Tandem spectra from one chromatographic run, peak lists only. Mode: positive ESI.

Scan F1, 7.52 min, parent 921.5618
135.0482 55
175.1491 82
205.1240 79
213.1152 54
263.1349 51
263.2382 62
317.1995 49
319.2832 77
333.1656 56
333.2053 74
337.2708 100
351.1569 49
365.1097 51
405.2267 90
422.2309 76
443.2561 54
459.2306 76
461.2383 58
477.2473 63
493.2537 56
505.2483 81
587.3583 81
643.3477 54
732.4405 53
745.4546 51
787.4508 54
905.6232 50
919.6094 58

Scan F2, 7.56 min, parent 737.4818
184.0762 25
207.1015 42
211.0592 44
223.1320 24
253.1051 28
263.1232 43
293.1311 19
295.1530 20
311.1424 21
322.1372 38
333.2066 31
335.1465 48
349.1636 23
407.2365 39
421.2511 28
423.2330 72
435.2386 46
447.2367 28
461.2494 38
517.3525 23
519.2578 26
559.3619 26
573.3362 23
577.3738 50
578.3731 19
591.3793 23
607.3555 19
737.4824 100

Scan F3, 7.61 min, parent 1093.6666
275.1975 7
333.2035 13
519.2579 7
587.3557 6
589.3331 10
603.3370 6
615.3491 11
657.3582 7
666.6381 17
667.6455 19
668.6486 12
683.4304 7
715.4315 9
741.4467 6
753.4432 10
771.4733 7
843.5556 8
844.5631 7
899.5542 8
931.5823 7
933.5742 14
934.5598 7
947.5869 7
1005.5641 10
1006.5829 6
1059.6591 12
1060.6672 8
1093.6676 100

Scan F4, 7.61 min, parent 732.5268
95.0896 8
98.9879 4
117.0772 5
119.0898 9
135.1195 7
147.1210 10
151.1120 7
171.1140 4
177.1245 5
177.1622 5
184.0743 100
197.2304 6
227.1288 10
229.1495 4
229.1980 4
231.2146 5
251.1297 4
260.2415 7
335.2143 4
337.2741 8
339.2892 10
421.2167 6
421.2517 4
437.2130 4
447.2428 7
589.5568 24
590.5573 10
591.5612 5

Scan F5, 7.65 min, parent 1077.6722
209.1199 5
239.1305 5
303.1660 5
319.1566 6
333.2023 7
533.2717 5
585.3409 6
603.3526 5
629.3698 6
657.3786 5
659.3765 5
715.4572 5
729.4462 5
733.4559 6
755.4623 5
771.4597 8
772.4666 5
899.5533 6
915.5813 10
917.5574 13
918.5627 9
931.5724 7
989.5757 14
990.5841 10
1043.6743 7
1044.6577 8
1075.6583 11
1077.6770 100

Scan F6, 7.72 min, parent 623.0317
287.9466 4
289.9437 7
290.9279 4
291.9379 4
331.9533 9
351.9582 6
353.9528 4
371.9641 4
393.9691 21
395.9631 5
413.9760 14
415.9706 13
455.9857 19
457.9804 7
475.9916 20
477.9880 36
478.9894 4
540.0056 93
541.0098 13
558.0158 31
559.0217 4
620.7075 5
623.0313 100

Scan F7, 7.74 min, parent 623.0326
204.9758 4
287.9488 5
289.9425 8
290.9281 4
291.9392 4
309.9505 5
329.9577 5
331.9523 11
333.9484 4
351.9594 9
353.9558 6
373.9640 4
393.9685 22
395.9655 5
413.9763 15
415.9715 18
455.9869 22
457.9841 8
475.9926 19
477.9883 44
478.9869 6
540.0057 100
541.0113 14
558.0168 35
559.0185 4
620.7089 4
623.0309 96

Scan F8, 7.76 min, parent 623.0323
204.9753 4
245.9381 4
269.9383 4
287.9478 5
289.9446 6
290.9271 4
311.9478 4
329.9565 3
331.9538 10
333.9485 6
351.9580 10
353.9540 5
373.9594 5
393.9688 24
395.9667 6
413.9766 15
415.9713 15
455.9870 19
457.9817 7
475.9929 23
477.9878 38
478.9883 4
540.0058 100
541.0050 11
558.0159 32
559.0193 4
620.7039 5
623.0330 85

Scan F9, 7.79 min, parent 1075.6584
109.1049 10
333.2037 11
461.2571 10
545.2832 9
573.3338 9
601.3401 10
615.3521 12
627.3361 9
641.3587 10
731.4354 9
753.4518 10
755.4404 9
769.4530 10
771.4734 9
879.5612 10
881.5420 9
915.5502 25
916.5569 15
917.5640 19
918.5721 10
929.5544 13
987.5806 18
988.5634 11
989.5786 19
1041.6517 11
1043.6678 9
1073.6421 16
1075.6621 100

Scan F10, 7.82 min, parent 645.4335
151.1148 9
177.1086 9
189.1336 8
195.0971 11
207.0994 100
220.1060 11
221.1157 19
222.1178 9
267.1744 13
275.2046 11
277.1055 56
279.1223 14
279.2331 9
291.1884 14
300.2823 9
313.1832 17
317.2049 8
318.2154 8
333.2045 15
335.1713 8
347.1825 18
349.1962 13
367.2135 34
515.2940 21
519.3286 11
534.3491 10
643.4658 8
645.4424 12

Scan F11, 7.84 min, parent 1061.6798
181.0507 17
183.1067 15
275.1944 13
333.1915 15
461.2554 14
592.6830 19
625.3680 16
627.3768 14
629.3719 14
633.3627 22
657.3070 12
681.3975 12
718.4537 14
741.4167 14
755.4767 19
843.5577 15
867.5585 17
889.5815 14
899.5494 12
900.5580 17
901.5612 31
902.5713 14
971.5635 12
973.5999 15
974.6030 16
1027.6689 12
1059.6613 42
1061.6809 100

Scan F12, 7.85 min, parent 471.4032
95.0923 38
97.1077 17
105.0762 12
107.0914 51
109.1037 32
111.0874 24
111.1213 17
119.0920 13
121.1054 66
122.1089 13
125.1029 22
135.1192 46
137.1368 23
139.1143 20
149.1348 22
163.1503 100
164.1496 17
165.1579 12
175.1562 11
181.1613 62
191.1802 12
219.2101 50
237.2213 58
306.1219 29
362.1836 25
399.3652 12
417.3693 27
418.3735 21

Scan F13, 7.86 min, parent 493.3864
95.0732 4
121.1052 4
127.0669 5
149.1351 4
150.0657 4
156.1748 4
159.0827 4
159.1207 5
183.0294 4
185.1332 4
189.0970 4
189.1576 4
195.1422 4
198.1510 4
204.1387 4
209.1351 5
225.1274 3
263.0807 4
282.3232 4
307.1648 4
350.2247 3
363.1906 4
391.2163 4
451.3150 7
452.3401 4
490.5648 4
491.3525 4
493.3856 100

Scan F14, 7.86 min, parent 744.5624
133.1041 6
135.1226 10
145.1035 12
155.1460 10
163.1479 7
184.0747 31
245.2254 7
247.2446 17
254.2483 12
257.2274 31
265.2502 7
272.2590 100
273.2630 16
274.2538 39
275.2360 56
276.2379 10
280.2633 17
292.2639 55
293.2612 11
310.2741 11
336.2896 7
528.4766 11
546.4876 33
547.4935 9
564.4988 21
603.5377 12
604.5474 7
605.5535 8

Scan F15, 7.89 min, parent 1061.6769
365.1555 7
433.2622 7
475.2631 7
517.3049 6
547.3289 7
587.3492 8
611.3630 8
683.4445 7
717.4732 7
729.4477 6
740.4886 7
742.4620 8
755.4725 12
771.4576 9
789.4780 8
867.5613 15
881.5695 13
899.5880 10
900.5567 6
901.5682 23
902.5699 10
915.5798 11
973.5654 9
974.5930 8
1057.6827 6
1058.6735 7
1059.6699 11
1061.6821 100

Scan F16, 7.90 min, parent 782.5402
184.0745 100
185.0435 5
185.0758 3
201.0378 14
202.0429 4
203.0536 11
312.1190 5
313.1245 4
320.2563 7
321.2618 2
326.3754 3
330.1505 3
390.2976 8
391.3001 3
404.3102 6
405.3175 2
554.3313 7
582.3624 5
583.3641 4
584.3684 3
612.3698 5
613.3717 3
764.5337 2
782.5403 12

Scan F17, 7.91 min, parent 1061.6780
221.1140 12
277.2094 15
305.1324 13
373.2317 12
447.2387 10
555.3583 11
557.3350 12
603.3801 10
643.3929 11
644.3783 11
683.4417 11
684.4461 10
699.4285 10
729.4457 10
761.4608 10
769.4739 10
771.4677 14
813.5308 10
828.4724 10
829.4877 10
867.5589 12
901.5748 28
902.5735 14
973.5927 20
974.5793 11
1027.6552 11
1059.6622 18
1061.6769 100

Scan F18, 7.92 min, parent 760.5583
109.1050 3
117.0727 3
119.0894 4
126.0948 5
131.0890 3
135.1214 4
138.0948 22
145.1032 4
147.0814 4
156.1047 7
184.0748 100
185.0784 6
245.2276 4
254.2491 4
257.2265 5
261.2195 4
272.2581 18
273.2235 5
273.2641 4
274.2539 10
275.2370 8
278.2462 4
290.2491 10
291.2422 3
292.2602 6
308.2594 7
392.3131 3
546.4869 3

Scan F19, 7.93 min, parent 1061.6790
333.2065 12
335.2131 8
461.2508 10
557.3429 16
617.3665 11
699.4442 9
717.4393 8
727.4747 8
729.4510 12
743.4580 10
754.4590 9
755.4476 11
769.4846 8
771.4922 9
789.5051 8
867.5696 10
868.5599 14
889.5328 8
901.5609 27
902.5744 12
915.5835 9
916.5793 8
917.5563 9
973.5952 15
975.5989 16
1027.6669 10
1059.6658 22
1061.6871 100

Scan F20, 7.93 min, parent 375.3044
157.1032 36
181.1022 6
182.1106 8
193.1001 10
195.1169 26
196.1226 12
197.1329 12
207.1173 11
208.1241 21
209.1334 44
210.1421 15
211.1482 23
221.1345 17
222.1419 12
223.1489 39
224.1515 7
234.1413 22
235.1485 48
236.1551 16
237.1629 6
248.1544 7
249.1640 86
250.1715 83
251.1777 49
252.1831 8
263.1814 7
305.2252 7
375.3023 100

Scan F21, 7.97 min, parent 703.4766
184.0748 28
209.1160 21
211.0572 20
223.1309 23
247.1307 35
303.1563 40
317.2082 18
335.2188 29
351.1764 17
373.2292 11
375.1751 20
391.2422 35
431.2322 11
445.2556 14
463.2648 42
475.2674 17
485.2843 21
486.2927 39
487.2932 11
503.2939 34
504.3021 12
515.2987 16
527.2959 95
528.3014 29
597.3746 42
598.3792 12
615.3855 100
616.3875 36

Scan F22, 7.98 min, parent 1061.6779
335.2186 29
405.2266 19
587.3527 21
589.3293 18
599.3639 19
603.3531 21
629.3636 22
641.3600 24
645.3585 20
657.3818 16
683.3785 22
700.4492 18
717.4626 20
729.4534 16
741.4422 17
755.4794 17
779.4510 18
813.4803 38
814.4781 18
867.5537 27
889.5535 18
901.5767 32
925.5333 16
971.5781 28
972.5757 21
973.5898 21
1059.6694 92
1061.6790 100

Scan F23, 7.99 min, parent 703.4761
139.0414 22
184.0751 30
211.0609 30
223.1336 29
247.1327 36
267.1220 17
303.1556 26
311.1456 25
317.2077 31
335.2185 49
351.1755 20
362.1696 19
375.1750 24
391.2456 38
433.2534 20
445.2527 23
446.2589 26
463.2639 58
475.2675 31
485.2890 17
502.3599 27
503.2977 19
527.2982 59
528.3057 28
597.3759 41
598.3788 24
615.3846 100
616.3895 44

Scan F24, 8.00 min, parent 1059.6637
145.1039 20
181.0490 24
275.2068 19
365.1588 21
405.2339 19
517.2875 21
573.3381 19
589.3317 34
601.3242 19
613.3693 20
615.3574 28
627.3627 23
629.3625 31
671.3851 23
683.4506 36
700.4547 21
715.4479 19
727.4416 19
739.4343 19
741.4502 31
773.4492 29
813.4721 30
825.5031 24
901.5676 38
915.5740 22
972.5675 21
1013.6178 20
1059.6580 100

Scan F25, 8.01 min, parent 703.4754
184.0754 35
207.1019 26
211.0620 19
223.1334 14
263.1269 28
295.1520 16
335.1518 12
335.2180 20
375.1737 14
391.2475 13
433.2591 13
435.2312 14
445.2599 16
446.2601 15
463.2653 71
464.2690 13
475.2680 19
487.2664 100
488.2709 32
502.3600 19
527.3000 25
557.3473 18
558.3495 14
575.3546 41
597.3758 30
598.3797 14
615.3860 48
616.3922 20

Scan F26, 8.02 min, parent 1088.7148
95.0917 12
109.1070 19
121.1049 14
133.1043 16
139.1167 22
155.1051 20
163.1145 21
173.1190 16
193.1220 23
221.1176 11
229.1456 13
255.1647 15
275.2037 21
405.2207 13
599.3617 16
601.3373 17
603.3478 12
615.3531 21
631.3433 12
657.3680 12
666.6399 100
667.6423 50
715.4382 12
727.4365 14
759.4722 14
761.4456 26
921.5643 61
1088.7115 20

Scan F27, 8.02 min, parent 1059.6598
185.1264 28
187.1500 30
263.1239 34
349.2028 30
519.2940 30
531.3304 34
561.3434 34
601.3766 33
613.3701 40
614.3774 28
615.3611 35
629.3715 38
642.3960 29
645.3702 39
685.4176 38
711.4482 28
723.4451 30
729.4425 50
765.4637 36
801.4823 31
813.4767 33
899.5636 46
901.5635 58
971.5770 41
973.5861 63
974.5843 34
1025.6660 34
1059.6722 100

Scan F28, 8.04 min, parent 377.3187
95.0889 6
107.0882 13
109.1069 5
121.1058 6
123.1186 5
129.0714 6
131.0882 4
135.1224 5
141.0757 5
142.0806 9
145.1069 5
149.1354 11
157.1034 100
158.1060 15
159.1195 74
160.1213 9
171.1191 8
173.1321 4
184.0763 6
185.1329 6
195.1171 6
197.1299 10
199.1479 6
211.1493 5
251.1780 14
252.1832 6
253.1926 8
377.3183 63

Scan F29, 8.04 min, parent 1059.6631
253.0731 26
277.2115 33
333.2014 34
335.2191 28
365.2250 26
417.2265 24
419.2061 25
421.2245 24
445.2153 23
530.3065 28
577.3336 23
589.3354 26
603.3468 27
615.3593 41
629.3478 23
629.3752 27
671.3881 23
741.4601 26
753.4429 28
769.4745 24
811.5004 28
843.5573 24
889.5514 37
901.5596 45
902.5699 23
971.5707 32
973.5890 51
1059.6678 100

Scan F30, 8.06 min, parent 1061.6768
333.2022 29
431.2408 20
487.2680 21
531.3308 24
555.3340 18
561.3409 17
571.3635 20
573.3387 26
587.3538 23
589.3409 25
613.3620 20
617.3704 24
629.3640 27
639.3773 19
643.3864 23
683.4107 18
715.4446 19
741.4539 22
771.4562 18
801.4922 24
827.5025 18
901.5684 24
971.5786 31
973.5912 28
974.5906 21
1025.6482 18
1059.6721 84
1061.6774 100

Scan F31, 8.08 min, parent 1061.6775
237.1101 9
333.2019 16
389.2243 10
435.2313 10
461.2448 10
559.3276 11
573.3381 9
589.3381 11
599.3554 9
627.3867 12
629.3644 12
683.3969 12
699.4413 12
701.4454 9
725.4528 9
741.4483 13
755.4642 11
759.4724 10
801.4683 9
843.5555 12
889.5644 13
890.5708 10
901.5559 9
973.5900 56
974.5957 29
1027.6774 10
1059.6547 36
1061.6736 100

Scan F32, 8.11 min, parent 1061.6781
333.2050 11
335.2203 7
531.3236 6
557.3439 7
571.3516 7
587.3503 9
603.3505 6
613.3655 6
617.3628 6
629.3617 10
641.3672 7
643.3775 8
683.4492 9
699.4500 10
717.4623 6
755.4780 8
811.5601 7
813.4814 11
843.5632 9
885.5020 8
901.5670 9
902.5756 6
939.5778 8
973.5914 70
974.5953 44
975.5982 13
1059.6613 12
1061.6794 100

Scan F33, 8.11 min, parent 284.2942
95.0925 5
124.1191 4
131.0883 3
144.1421 3
161.1364 3
162.1359 3
166.1622 4
187.0166 3
199.1024 2
199.1471 5
202.1100 3
209.1269 5
258.1997 3
260.0355 4
264.2650 3
282.2828 4
284.2930 100

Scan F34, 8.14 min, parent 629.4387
191.1074 9
195.1018 17
207.0989 35
235.1365 8
247.1287 18
261.1394 9
291.1899 8
303.1915 8
305.1449 12
317.2084 100
318.2111 14
319.2184 11
333.2023 47
334.2093 15
335.2191 11
336.2266 9
375.2059 10
389.2314 12
390.2309 10
403.2462 8
489.3200 11
501.3146 43
502.3086 10
541.3448 73
542.3552 12
543.3602 8
611.4278 29
612.4304 12

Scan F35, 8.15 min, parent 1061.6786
333.2016 14
335.2201 8
405.2258 7
531.3250 8
557.3420 7
573.3380 7
587.3516 8
589.3420 8
603.3517 9
629.3712 13
643.3840 7
683.4484 8
699.4363 8
715.4380 10
729.4520 9
741.4601 9
749.4468 8
755.4719 14
811.4936 7
813.4775 17
814.4790 8
827.4934 8
843.5635 11
901.5690 13
973.5895 63
974.5934 36
975.5926 12
1061.6779 100

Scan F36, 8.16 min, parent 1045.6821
333.2007 13
335.2231 10
477.2395 10
557.3500 11
573.3385 9
601.3652 10
613.3713 11
629.3642 12
645.3782 9
683.4445 12
701.4438 13
741.4503 11
755.4684 10
797.4797 18
811.4874 14
827.5605 10
867.5552 12
869.5143 10
870.5093 10
881.5704 10
883.5824 9
885.5690 16
939.5782 9
940.5789 13
957.5938 77
958.5922 37
1043.6718 11
1045.6858 100

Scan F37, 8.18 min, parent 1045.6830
119.0896 9
333.2015 23
335.2172 10
419.2387 9
531.3220 11
571.3585 10
573.3453 13
603.3495 8
645.3612 11
655.3796 8
683.4477 8
699.4374 12
701.4618 12
733.4622 9
741.4623 10
743.4611 10
773.4684 11
797.4836 10
813.4840 10
885.5783 16
886.5731 11
899.5892 8
917.5663 9
957.6025 43
958.5972 20
959.5954 12
1043.6646 14
1045.6853 100

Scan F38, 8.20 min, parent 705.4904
139.0396 21
153.0548 16
184.0748 100
198.0538 21
211.0579 42
223.1317 75
239.1270 19
247.1299 19
267.1202 25
295.1513 25
311.1473 29
335.2202 18
351.1760 28
362.1690 31
391.2452 26
403.2426 27
433.2530 19
445.2524 30
446.2605 19
463.2643 63
464.2647 20
475.2638 22
487.2650 39
504.3740 22
575.3560 19
599.3899 24
617.4005 98
618.4042 32

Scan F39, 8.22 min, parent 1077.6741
181.0466 22
249.1139 20
251.1279 24
447.2276 20
461.2477 21
543.3278 22
564.6406 33
577.3474 23
589.3317 36
603.3528 22
615.3477 41
617.3704 22
619.3502 24
631.3503 22
646.3633 22
657.3606 21
659.3876 25
673.3687 21
729.4455 22
733.4434 21
745.4449 20
771.4605 21
817.4741 34
905.5656 65
906.5884 21
907.5504 21
1075.6548 34
1077.6791 100

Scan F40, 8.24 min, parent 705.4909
184.0751 80
207.0985 31
211.0580 20
223.1306 15
263.1264 29
279.1214 10
295.1516 12
323.1492 10
335.1448 25
335.2212 11
391.2397 14
405.2223 12
423.2349 48
424.2359 11
435.2363 36
463.2664 48
475.2650 13
487.2657 100
488.2698 33
504.3752 10
557.3448 40
558.3487 16
559.3589 11
575.3562 84
576.3576 22
577.3654 24
617.4016 44
618.4020 17

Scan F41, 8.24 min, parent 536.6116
284.3316 2
285.3317 1
534.5974 1
536.6111 100

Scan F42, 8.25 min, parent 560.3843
197.0396 3
219.1796 2
271.1099 3
291.0770 15
347.1400 39
348.1439 8
385.1841 2
403.2015 100
404.2064 25
405.2100 7
441.2428 2
459.2646 52
460.2681 16
461.2749 3
515.3254 15
516.3271 6

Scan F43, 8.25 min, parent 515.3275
95.0943 2
105.0765 3
111.0543 3
148.1337 2
197.0380 11
213.0615 3
215.0497 7
253.1022 5
256.2635 2
271.1100 4
291.0768 47
292.0800 8
347.1399 73
348.1480 13
349.1413 3
385.1848 3
403.2012 100
404.2040 24
405.2089 6
459.2628 19
460.2699 8
515.3319 5

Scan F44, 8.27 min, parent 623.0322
125.9951 4
269.9362 6
287.9484 4
289.9422 6
291.9415 4
311.9463 4
329.9609 5
331.9515 13
333.9487 4
351.9565 9
373.9625 5
393.9702 20
395.9639 5
411.9805 4
413.9746 16
415.9709 13
455.9857 20
457.9815 7
475.9920 20
477.9881 36
478.9867 4
540.0048 100
541.0078 12
558.0152 32
620.7043 13
623.0311 99

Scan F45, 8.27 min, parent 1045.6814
333.2021 15
335.2137 12
433.2517 13
531.3304 12
573.3344 14
587.3529 17
589.3327 14
629.3721 14
697.4337 17
699.4438 15
715.4494 12
739.4700 14
755.4766 15
771.4795 12
785.4760 17
795.4756 18
873.5685 13
883.5601 33
884.5600 14
885.5593 14
897.5635 14
921.5742 14
955.5758 54
956.5802 28
957.5905 45
958.5954 17
1043.6703 89
1045.6842 100

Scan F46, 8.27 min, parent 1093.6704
181.0504 17
265.1418 22
267.1203 18
267.1585 18
333.2035 27
419.2372 18
431.2426 24
447.2418 20
465.2400 18
477.2436 17
531.3306 21
547.3176 21
549.2685 18
577.3123 21
587.3079 17
589.3392 25
615.3515 32
629.3676 19
633.3730 20
643.3476 17
666.6344 19
667.6343 19
749.4507 26
787.4638 20
805.4730 27
921.5516 27
922.5439 20
1093.6760 100

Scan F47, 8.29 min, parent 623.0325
269.9370 4
289.9429 7
290.9274 5
291.9387 4
329.9609 4
331.9532 14
333.9503 5
351.9598 9
352.9412 4
353.9539 4
373.9664 4
393.9703 24
395.9642 4
411.9793 4
413.9753 14
415.9712 13
455.9860 17
457.9813 6
475.9925 23
477.9878 36
478.9926 4
540.0052 100
541.0101 10
558.0167 29
559.0195 4
620.7054 15
623.0310 95

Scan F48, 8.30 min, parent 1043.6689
107.0896 19
261.2205 19
277.2148 35
333.1983 17
389.2269 19
545.3411 17
573.3351 21
645.3573 16
701.4452 22
715.4367 26
723.4666 20
733.4487 17
741.4570 19
769.4576 16
796.4653 16
809.4770 17
865.5857 23
867.5618 17
881.5776 17
883.5623 33
884.5628 33
897.5880 18
955.5935 30
956.5819 25
957.5852 55
958.6026 31
1009.6725 19
1043.6719 100

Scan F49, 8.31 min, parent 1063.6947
333.2041 7
531.3239 4
559.3532 4
589.3398 7
599.3568 4
603.3501 6
715.4397 7
727.4689 4
729.4556 7
743.4730 8
744.4789 5
773.4567 5
801.4730 4
843.5579 4
889.5685 11
890.5700 5
901.5971 4
903.5844 15
904.5859 7
905.5788 4
917.5986 6
933.5539 9
934.5579 4
975.6018 8
976.6116 6
1029.6891 7
1061.6823 13
1063.6951 100

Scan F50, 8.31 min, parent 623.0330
269.9358 3
287.9461 4
289.9427 5
290.9291 3
291.9398 4
331.9525 11
333.9489 4
351.9608 8
353.9571 5
393.9706 22
395.9673 5
413.9756 11
415.9712 12
455.9868 16
457.9826 6
475.9917 20
477.9887 32
478.9843 4
540.0062 100
541.0082 11
558.0151 32
620.7066 13
623.0325 90

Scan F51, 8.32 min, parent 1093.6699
181.0481 21
249.1085 21
251.1211 20
417.2256 18
431.2361 20
449.2409 24
459.2296 24
465.2420 19
477.2446 26
489.2403 18
505.2801 19
547.3228 24
577.3358 41
587.3281 20
589.3327 25
591.3425 19
615.3537 26
633.3528 24
643.3709 20
661.3593 35
662.3548 18
667.6470 31
749.4401 27
787.4672 19
806.4669 18
921.5560 59
922.5543 27
1093.6732 100

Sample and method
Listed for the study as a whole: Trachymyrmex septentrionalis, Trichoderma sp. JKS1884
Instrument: maXis
Material: fungus garden
Extract: dichloromethane:methanol 2:1
Time: day 0
Treatment: PBS control
Dataset: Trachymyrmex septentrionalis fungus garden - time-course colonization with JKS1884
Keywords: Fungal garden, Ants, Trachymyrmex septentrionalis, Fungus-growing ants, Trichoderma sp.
